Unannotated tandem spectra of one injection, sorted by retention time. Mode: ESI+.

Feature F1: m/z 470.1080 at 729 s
Product m/z  height
=========================
71.0907      0.019
108.0851     0.018
116.0562     0.037
121.1087     0.022
172.1201     0.070
230.1115     0.021
230.2525     0.033
231.2596     0.019
256.2161     0.046
270.2536     0.038
270.9846     0.044
291.9681     0.020
294.9793     0.023
305.9853     0.019
312.1793     0.021
323.1606     0.023
390.0885     0.021
470.1074     1.000

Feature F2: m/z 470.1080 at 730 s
Product m/z  height
=========================
82.0678      0.041
93.0733      0.034
97.0639      0.019
100.1171     0.023
109.1098     0.023
116.0577     0.039
117.0693     0.048
121.1045     0.023
122.1022     0.031
123.1207     0.022
172.1222     0.087
173.1361     0.019
253.2355     0.021
270.2450     0.039
402.0726     0.028
428.1041     0.022
432.1508     0.020
470.1096     1.000

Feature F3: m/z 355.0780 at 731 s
Product m/z  height
=========================
73.0496      0.796
75.0308      0.411
81.0707      0.180
85.0500      0.681
88.0236      0.162
97.0510      0.819
98.0505      0.160
99.0662      0.635
101.0450     0.262
111.0649     0.370
113.0806     0.480
222.9426     0.192
250.9725     1.000
252.9509     0.225
252.9711     0.271
267.0027     0.793
324.9918     0.232
341.0245     0.172

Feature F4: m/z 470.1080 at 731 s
Product m/z  height
=========================
79.0541      0.019
88.0769      0.027
109.1010     0.015
116.0551     0.044
132.0827     0.020
149.1379     0.028
173.1222     0.015
177.1336     0.018
216.1728     0.017
271.2316     0.015
284.0320     0.025
290.9819     0.034
292.9820     0.020
309.0655     0.018
345.1578     0.023
432.1663     0.037
454.0990     0.016
470.1094     1.000

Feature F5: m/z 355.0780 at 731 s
Product m/z  height
=========================
61.0146      0.274
73.0500      0.395
75.0309      0.260
85.0508      0.346
95.0342      0.178
97.0510      0.622
99.0668      0.522
101.0449     0.369
113.0818     0.482
222.9417     0.171
250.9745     1.000
251.9760     0.227
252.9372     0.250
252.9516     0.193
267.0062     0.541
268.9803     0.255
324.9910     0.346
326.9931     0.115

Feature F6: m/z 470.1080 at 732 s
Product m/z  height
=========================
95.0871      0.037
116.0575     0.036
158.0841     0.016
170.1033     0.015
172.1198     0.081
177.0468     0.019
205.1071     0.014
230.2540     0.022
231.2546     0.018
255.9537     0.022
279.2048     0.019
291.0037     0.021
326.3199     0.015
382.0461     0.018
392.1023     0.033
414.1333     0.015
432.1679     0.025
470.1086     1.000

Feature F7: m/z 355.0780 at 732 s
Product m/z  height
=========================
61.0106      0.327
62.0096      0.123
73.0502      0.753
75.0295      0.379
77.0102      0.181
85.0490      0.641
97.0515      0.474
99.0657      0.600
101.0444     0.180
111.0613     0.234
113.0828     0.146
115.0802     0.129
222.9425     0.160
250.9725     1.000
251.9698     0.347
252.9586     0.301
267.0066     0.741
268.9898     0.181

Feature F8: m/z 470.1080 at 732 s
Product m/z  height
=========================
79.0587      0.016
84.0882      0.024
88.0789      0.023
109.1058     0.023
116.0570     0.066
116.0687     0.017
121.1058     0.019
172.1228     0.060
252.9613     0.023
257.2474     0.017
261.0225     0.016
291.9774     0.015
292.9850     0.022
380.0612     0.016
384.1938     0.015
428.1064     0.020
432.1676     0.038
470.1078     1.000

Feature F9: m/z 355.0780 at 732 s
Product m/z  height
=========================
61.0133      0.231
73.0498      0.719
74.0511      0.214
75.0280      0.410
85.0498      0.816
89.0392      0.193
97.0498      0.641
99.0648      0.991
101.0467     0.229
111.0645     0.442
113.0775     0.187
222.9405     0.161
224.9171     0.190
224.9366     0.143
250.9722     1.000
251.9738     0.198
252.9627     0.374
267.0068     0.590

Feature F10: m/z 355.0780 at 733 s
Product m/z  height
=========================
61.0140      0.262
73.0496      0.509
75.0290      0.207
85.0498      0.555
87.0301      0.121
95.0347      0.124
95.0883      0.100
97.0503      0.614
98.0515      0.119
99.0651      1.000
101.0450     0.299
111.0654     0.168
113.0814     0.377
114.0820     0.132
127.0995     0.118
222.9359     0.157
250.9739     0.604
267.0062     0.272

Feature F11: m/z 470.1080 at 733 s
Product m/z  height
=========================
67.0570      0.012
81.0722      0.037
105.0730     0.013
116.0578     0.017
156.9713     0.009
171.1207     0.013
172.1187     0.033
177.0376     0.013
189.0962     0.010
197.1262     0.026
212.2329     0.013
240.0820     0.011
270.2455     0.018
286.1056     0.012
392.2026     0.011
430.2360     0.012
460.0507     0.010
470.1086     1.000

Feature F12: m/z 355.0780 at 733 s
Product m/z  height
=========================
61.0128      0.143
73.0511      0.796
75.0311      0.171
77.0081      0.115
85.0492      0.487
87.0296      0.218
91.0573      0.114
95.0356      0.101
97.0491      0.532
98.0101      0.130
98.0485      0.215
99.0649      1.000
101.0463     0.345
113.0804     0.354
113.0891     0.147
250.9691     0.732
251.9790     0.176
267.0087     0.411

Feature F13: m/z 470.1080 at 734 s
Product m/z  height
=========================
81.0726      0.025
95.0944      0.018
107.0908     0.032
116.0534     0.022
125.0224     0.014
170.1353     0.013
172.1166     0.041
173.1244     0.012
200.1142     0.023
206.0781     0.013
213.2414     0.013
231.2535     0.018
251.9603     0.013
298.0581     0.020
334.0162     0.021
376.0318     0.014
429.1092     0.013
470.1076     1.000

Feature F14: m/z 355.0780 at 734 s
Product m/z  height
=========================
61.0142      0.294
71.0340      0.250
73.0501      0.519
75.0294      0.379
83.0879      0.173
85.0489      0.613
86.0507      0.161
95.0355      0.306
97.0505      0.796
99.0656      1.000
100.0687     0.202
101.0429     0.263
111.0674     0.156
113.0814     0.192
250.9763     0.369
252.9448     0.147
252.9760     0.174
267.0100     0.202

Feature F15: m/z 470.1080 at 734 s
Product m/z  height
=========================
105.0735     0.019
116.0564     0.038
131.0822     0.011
137.1351     0.015
172.1194     0.035
189.1765     0.014
205.9979     0.014
211.1606     0.011
216.1005     0.015
230.2470     0.021
231.2575     0.022
264.9714     0.023
293.9966     0.011
300.0338     0.024
322.0096     0.011
357.0288     0.021
428.0939     0.036
470.1083     1.000

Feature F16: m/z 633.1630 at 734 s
Product m/z  height
=========================
119.0535     0.012
185.1018     0.013
192.1442     0.042
270.9722     0.012
291.9707     0.011
292.9770     0.011
293.9831     0.024
376.0666     0.036
378.0650     0.014
390.0821     0.017
392.0832     0.014
406.1119     0.011
429.3030     0.014
442.0758     0.023
501.1078     0.014
574.0491     0.014
631.4029     0.013
633.1607     1.000

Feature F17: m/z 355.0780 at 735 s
Product m/z  height
=========================
61.0126      0.205
73.0509      0.210
75.0278      0.193
83.0882      0.111
85.0497      0.448
86.0516      0.142
95.0339      0.164
97.0497      0.864
98.0521      0.143
99.0652      1.000
101.0430     0.350
109.0499     0.120
111.0666     0.192
113.0822     0.187
250.9738     0.155
252.9562     0.178
267.0049     0.184
314.3395     0.147

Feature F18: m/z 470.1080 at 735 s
Product m/z  height
=========================
70.0654      0.015
81.0745      0.031
83.0909      0.011
88.0778      0.015
112.1214     0.015
116.0583     0.048
149.1417     0.012
172.1150     0.058
212.2473     0.025
220.0089     0.015
230.2553     0.030
231.2524     0.037
231.2724     0.011
313.2063     0.020
376.0747     0.012
429.0775     0.012
440.9969     0.013
470.1077     1.000

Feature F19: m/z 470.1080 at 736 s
Product m/z  height
=========================
73.0493      0.013
79.0503      0.021
81.0780      0.011
88.0814      0.010
105.0721     0.015
109.1023     0.009
116.0544     0.026
169.9769     0.010
171.1381     0.011
172.1163     0.013
192.1440     0.022
230.2541     0.016
231.2538     0.019
252.9912     0.013
283.2626     0.010
381.2327     0.009
428.1068     0.011
470.1091     1.000

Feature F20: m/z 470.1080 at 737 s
Product m/z  height
=========================
116.0576     0.048
119.0940     0.014
132.0992     0.012
144.0870     0.011
155.0876     0.011
170.9795     0.015
171.9710     0.015
172.1189     0.033
182.1093     0.012
201.1211     0.031
212.2410     0.011
216.0532     0.011
238.9823     0.011
246.1191     0.011
359.1543     0.017
363.1545     0.019
428.0913     0.011
470.1074     1.000

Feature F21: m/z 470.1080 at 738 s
Product m/z  height
=========================
103.0607     0.009
123.1149     0.025
150.0506     0.010
169.1127     0.011
172.1184     0.028
214.1904     0.010
227.1415     0.014
230.2607     0.015
276.9828     0.009
307.1026     0.010
320.1868     0.018
328.9666     0.011
345.2592     0.011
363.1757     0.017
420.1339     0.011
429.3536     0.015
449.1317     0.012
470.1097     1.000

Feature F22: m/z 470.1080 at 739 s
Product m/z  height
=========================
81.0760      0.011
91.0576      0.009
95.0894      0.015
116.0565     0.018
133.1049     0.010
171.1209     0.010
172.1196     0.012
183.1185     0.013
212.2381     0.010
222.9989     0.017
230.2544     0.042
231.2614     0.012
299.3139     0.027
307.0424     0.011
356.0078     0.009
375.0684     0.020
377.0832     0.009
470.1093     1.000

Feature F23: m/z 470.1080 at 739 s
Product m/z  height
=========================
83.0903      0.026
95.0874      0.010
107.0889     0.016
116.0596     0.014
141.9935     0.011
159.1256     0.011
172.1210     0.048
223.0043     0.010
230.2538     0.026
232.0204     0.009
250.9420     0.018
252.9485     0.015
284.2549     0.034
291.9641     0.016
305.1444     0.012
372.0195     0.016
428.1122     0.010
470.1064     1.000

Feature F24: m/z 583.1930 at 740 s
Product m/z  height
=========================
286.9666     0.160
379.0173     0.137
414.0807     0.165
428.0959     0.375
441.2200     0.342
452.0960     0.257
454.1104     0.592
455.1185     0.176
467.1074     1.000
468.1138     0.220
469.1111     0.160
482.1313     0.175
497.1908     0.247
521.1932     0.492
522.1926     0.123
539.2024     0.810
540.2067     0.249
541.2031     0.102

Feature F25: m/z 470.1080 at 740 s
Product m/z  height
=========================
81.0773      0.011
107.0909     0.012
116.0547     0.029
130.0990     0.009
145.1082     0.014
172.1199     0.033
208.9899     0.009
218.1346     0.009
223.0046     0.014
225.0932     0.011
230.2527     0.043
231.2539     0.016
284.2692     0.016
307.0954     0.009
327.9639     0.011
363.1607     0.018
454.0994     0.014
470.1073     1.000

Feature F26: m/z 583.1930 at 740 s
Product m/z  height
=========================
286.9660     0.115
379.0176     0.123
414.0799     0.187
428.0963     0.439
441.2210     0.189
452.0949     0.250
454.1114     0.529
455.1144     0.153
467.1067     1.000
468.1141     0.254
469.1139     0.191
482.1334     0.236
497.1894     0.212
521.1912     0.392
522.1951     0.172
539.2017     0.734
540.2068     0.195
541.2010     0.089

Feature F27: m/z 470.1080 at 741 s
Product m/z  height
=========================
79.0589      0.018
81.0714      0.035
93.0714      0.013
95.0898      0.030
107.0808     0.020
123.1285     0.014
149.0219     0.016
165.1043     0.008
172.1208     0.025
201.1727     0.014
223.0036     0.013
230.2535     0.031
231.2609     0.026
239.1864     0.009
283.2580     0.013
363.1546     0.013
438.1651     0.009
470.1086     1.000

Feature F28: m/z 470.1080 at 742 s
Product m/z  height
=========================
55.0518      0.010
81.0720      0.022
93.0745      0.023
109.1080     0.021
111.0458     0.013
116.0556     0.023
135.1199     0.016
161.0894     0.012
173.1221     0.012
212.2353     0.010
214.1890     0.015
223.0077     0.011
230.2561     0.023
325.0764     0.022
363.1653     0.018
390.0863     0.030
428.3279     0.010
470.1074     1.000

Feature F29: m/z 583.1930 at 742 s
Product m/z  height
=========================
286.9672     0.186
379.0206     0.134
414.0795     0.161
428.0982     0.439
441.2206     0.261
452.0971     0.246
454.1096     0.553
455.1189     0.165
467.1065     1.000
468.1129     0.304
469.1130     0.271
482.1312     0.203
483.1397     0.116
497.1900     0.212
521.1918     0.507
522.1948     0.122
539.2018     0.821
540.2039     0.197

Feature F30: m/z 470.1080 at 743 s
Product m/z  height
=========================
95.0922      0.041
103.0562     0.018
107.0839     0.015
116.0540     0.046
119.0880     0.014
120.0825     0.014
128.0668     0.017
173.1409     0.035
212.2452     0.015
230.2536     0.048
231.2633     0.043
277.9972     0.014
288.8815     0.014
363.1504     0.018
428.0969     0.018
451.4757     0.015
452.0916     0.018
470.1076     1.000
